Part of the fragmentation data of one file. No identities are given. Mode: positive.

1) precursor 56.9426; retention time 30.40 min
mz | Abund
42.0337 | 343
56.9419 | 999

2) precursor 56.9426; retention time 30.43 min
mz | Abund
42.0347 | 114
56.9422 | 999

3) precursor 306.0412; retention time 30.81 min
mz | Abund
43.0541 | 18
51.9398 | 40
135.0784 | 19
160.0752 | 15
162.9837 | 63
165.0892 | 135
177.0856 | 27
178.9715 | 16
180.9887 | 19
192.9538 | 14
192.9923 | 607
211.0001 | 13
216.0209 | 64
221.0229 | 999
222.0265 | 28
260.0129 | 16
265.0165 | 69
278.1086 | 18

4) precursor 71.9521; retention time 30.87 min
mz | Abund
40.0522 | 27
42.0336 | 162
43.0169 | 27
43.0539 | 108
43.9532 | 95
44.0500 | 900
53.0373 | 166
53.6479 | 28
55.0544 | 271
55.1405 | 16
55.9338 | 75
55.9560 | 159
55.9778 | 13
56.0493 | 455
56.1987 | 13
57.0581 | 470
69.0504 | 15
71.9523 | 999

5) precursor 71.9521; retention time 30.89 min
mz | Abund
42.0340 | 219
42.1138 | 12
43.3295 | 13
44.0501 | 521
53.0389 | 150
55.0548 | 323
55.2594 | 14
55.3240 | 13
55.9333 | 50
55.9536 | 37
56.0498 | 316
57.0573 | 558
57.0864 | 12
57.4658 | 24
70.0637 | 68
71.9518 | 999

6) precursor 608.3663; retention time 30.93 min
mz | Abund
73.0654 | 43
89.0601 | 120
114.0597 | 58
115.0557 | 838
117.0913 | 62
133.0865 | 79
159.0817 | 999
160.0855 | 56
161.1166 | 63
177.1140 | 41
203.1079 | 801
204.1118 | 42
234.1225 | 41
247.1347 | 105
251.1477 | 59
335.1872 | 39
578.1660 | 108
608.3665 | 232

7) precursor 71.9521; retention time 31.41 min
mz | Abund
40.0716 | 13
42.0335 | 206
43.0413 | 52
44.0131 | 152
44.0493 | 999
44.3661 | 28
53.0384 | 163
53.9385 | 39
55.0535 | 494
55.9345 | 357
55.9568 | 230
56.0491 | 519
57.0567 | 478
57.0811 | 14
71.9512 | 861

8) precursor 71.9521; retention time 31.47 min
mz | Abund
42.0340 | 492
43.0463 | 38
44.0502 | 813
55.0539 | 260
55.9335 | 65
55.9556 | 242
56.0498 | 530
56.0713 | 51
56.2033 | 10
57.0573 | 988
57.0838 | 31
57.3564 | 22
60.6939 | 27
70.0659 | 131
71.9511 | 999

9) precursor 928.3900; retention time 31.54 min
mz | Abund
352.1208 | 28
613.4896 | 83
630.0629 | 26
640.0610 | 33
745.7971 | 29
757.8442 | 34
811.8851 | 42
823.0843 | 67
824.4849 | 52
867.7769 | 50
882.3967 | 26
882.5010 | 95
885.3542 | 73
887.6164 | 33
900.8724 | 39
909.8398 | 34
924.8494 | 100
928.3878 | 999

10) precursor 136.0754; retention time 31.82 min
mz | Abund
41.0390 | 452
43.0186 | 274
44.0130 | 199
51.0079 | 204
53.0391 | 439
65.0395 | 260
67.0411 | 175
67.0551 | 826
68.0128 | 255
68.0511 | 268
79.0553 | 292
80.0504 | 550
81.0699 | 437
91.0538 | 999
93.0576 | 802
108.0809 | 584
117.0572 | 221
136.0728 | 708

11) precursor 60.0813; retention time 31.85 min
mz | Abund
42.0351 | 245
42.0601 | 15
43.0184 | 235
44.0503 | 999
44.1198 | 12
44.2162 | 13
45.0578 | 211
45.2183 | 15
45.5067 | 18
60.0812 | 131

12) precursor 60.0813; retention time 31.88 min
mz | Abund
41.0386 | 63
42.0342 | 133
43.0187 | 116
44.0505 | 999
45.0588 | 137
58.0666 | 32
60.0813 | 89

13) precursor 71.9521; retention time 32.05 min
mz | Abund
42.0346 | 338
44.0136 | 11
44.0500 | 595
44.8400 | 18
55.0538 | 129
55.9355 | 148
55.9570 | 15
56.0494 | 187
57.0576 | 999
71.9522 | 500

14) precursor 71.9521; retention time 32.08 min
mz | Abund
40.0766 | 19
42.0343 | 145
43.0421 | 16
44.0502 | 999
55.0544 | 310
55.9345 | 219
55.9577 | 198
56.0494 | 244
57.0578 | 912
71.9517 | 833

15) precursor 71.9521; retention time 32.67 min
mz | Abund
40.0972 | 18
40.3367 | 16
40.9712 | 71
41.0401 | 35
42.0353 | 365
43.0559 | 55
44.0505 | 436
53.0391 | 114
55.0545 | 354
55.0831 | 14
55.9345 | 229
55.9572 | 189
56.0500 | 394
57.0580 | 363
57.0813 | 6
71.9525 | 999

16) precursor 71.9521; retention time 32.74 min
mz | Abund
42.0344 | 427
42.0825 | 16
44.0502 | 999
52.0307 | 81
53.0387 | 59
55.0547 | 600
55.0857 | 11
55.9344 | 107
55.9545 | 23
56.0497 | 350
57.0210 | 23
57.0580 | 796
57.2474 | 31
71.9515 | 540

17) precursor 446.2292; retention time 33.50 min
mz | Abund
60.0550 | 47
100.1097 | 33
101.0563 | 46
115.9590 | 44
125.0952 | 36
136.0465 | 33
244.1087 | 37
265.9892 | 35
273.1208 | 235
287.1389 | 132
300.1385 | 55
305.1474 | 668
329.1441 | 36
356.0329 | 34
367.9145 | 40
402.2297 | 36
414.1971 | 275
446.2256 | 999

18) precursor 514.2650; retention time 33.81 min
mz | Abund
86.0950 | 55
95.0838 | 49
141.0168 | 114
199.1467 | 75
227.1398 | 200
228.1416 | 39
239.1787 | 121
245.1510 | 78
246.1543 | 41
257.1881 | 819
267.1698 | 40
285.1831 | 541
286.1790 | 66
303.1932 | 999
304.1947 | 123
321.2030 | 125
439.0872 | 46
450.0067 | 45

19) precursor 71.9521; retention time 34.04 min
mz | Abund
40.0896 | 32
42.0345 | 390
44.0147 | 14
44.0499 | 706
44.1724 | 37
53.0383 | 120
55.0550 | 388
55.9345 | 202
55.9570 | 162
56.0500 | 482
57.0573 | 346
57.1620 | 18
71.9517 | 999

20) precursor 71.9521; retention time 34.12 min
mz | Abund
40.2460 | 12
40.2903 | 23
42.0344 | 384
44.0503 | 999
44.0759 | 20
55.0195 | 97
55.0549 | 511
55.9353 | 136
55.9571 | 152
56.0505 | 321
57.0572 | 409
57.4390 | 13
63.5831 | 13
71.9517 | 674

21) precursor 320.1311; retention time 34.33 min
mz | Abund
68.0478 | 38
86.0978 | 35
107.0508 | 43
128.9614 | 39
132.0116 | 67
145.0649 | 51
165.0890 | 45
170.9703 | 35
173.0947 | 77
176.1053 | 34
182.0591 | 38
188.1058 | 52
198.0564 | 105
202.0401 | 39
207.0014 | 39
216.1366 | 114
248.8161 | 41
320.1309 | 999

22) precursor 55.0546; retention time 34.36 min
mz | Abund
40.4937 | 999

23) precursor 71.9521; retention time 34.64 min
mz | Abund
40.0904 | 65
40.4938 | 29
42.0346 | 282
42.1524 | 12
44.0499 | 651
44.0702 | 27
55.0550 | 407
55.2859 | 37
55.9342 | 156
55.9579 | 283
56.0042 | 14
56.0490 | 310
56.1630 | 52
56.4084 | 12
57.0576 | 868
57.1290 | 21
57.1445 | 30
71.9527 | 999

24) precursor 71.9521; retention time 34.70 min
mz | Abund
42.0352 | 221
43.0196 | 79
44.0137 | 18
44.0503 | 822
55.0546 | 501
55.0890 | 12
55.9346 | 320
55.9560 | 73
56.0504 | 88
57.0574 | 999
57.1575 | 12
57.1926 | 27
71.9526 | 545

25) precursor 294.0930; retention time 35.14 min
mz | Abund
43.0177 | 32
67.0546 | 23
91.0532 | 27
105.0720 | 34
117.0579 | 41
126.0896 | 26
129.0711 | 23
132.0806 | 303
133.0880 | 999
148.0755 | 152
181.0809 | 30
186.1367 | 26
196.0398 | 81
198.0584 | 29
200.1137 | 52
203.1158 | 47
236.1304 | 33
262.0667 | 29

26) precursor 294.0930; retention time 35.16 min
mz | Abund
102.0908 | 33
104.0504 | 38
105.0693 | 27
111.0767 | 36
117.0560 | 34
132.0805 | 203
133.0881 | 999
148.0757 | 52
159.0928 | 44
181.0485 | 31
196.0408 | 100
200.1172 | 28
203.1165 | 64
217.1224 | 31
237.0274 | 37
246.9980 | 30
262.0760 | 41
294.0902 | 168

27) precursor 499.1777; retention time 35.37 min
mz | Abund
105.9948 | 10
175.0189 | 87
176.0213 | 14
191.0143 | 33
215.0485 | 40
216.0501 | 13
219.0092 | 120
220.0117 | 12
233.0605 | 108
259.0385 | 97
277.0513 | 999
278.0521 | 73
325.0161 | 11
361.9720 | 12
463.1547 | 33
464.1581 | 10
481.1629 | 26

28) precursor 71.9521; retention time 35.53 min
mz | Abund
40.3456 | 22
40.5804 | 15
42.0342 | 744
42.0550 | 35
44.0506 | 999
44.0758 | 18
44.2435 | 16
44.4645 | 13
55.0541 | 261
55.9341 | 89
55.9576 | 108
56.0497 | 418
57.0571 | 439
57.3227 | 13
71.9520 | 636

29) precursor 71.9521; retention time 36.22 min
mz | Abund
42.0339 | 183
43.0180 | 114
44.0501 | 999
44.0751 | 14
55.0538 | 138
55.9346 | 224
55.9589 | 56
56.0487 | 116
56.1913 | 21
57.0579 | 399
57.0837 | 20
71.9513 | 668

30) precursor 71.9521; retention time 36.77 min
mz | Abund
42.0348 | 371
44.0503 | 999
44.1211 | 15
44.1789 | 18
44.3624 | 25
44.9907 | 59
53.0411 | 20
55.0543 | 358
55.0969 | 37
55.9353 | 217
55.9576 | 62
56.0483 | 31
57.0581 | 969
57.0919 | 16
70.0656 | 163
71.9522 | 969

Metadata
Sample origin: Homo sapiens
Instrument: 6545 Q-TOF LC/MS
Dataset: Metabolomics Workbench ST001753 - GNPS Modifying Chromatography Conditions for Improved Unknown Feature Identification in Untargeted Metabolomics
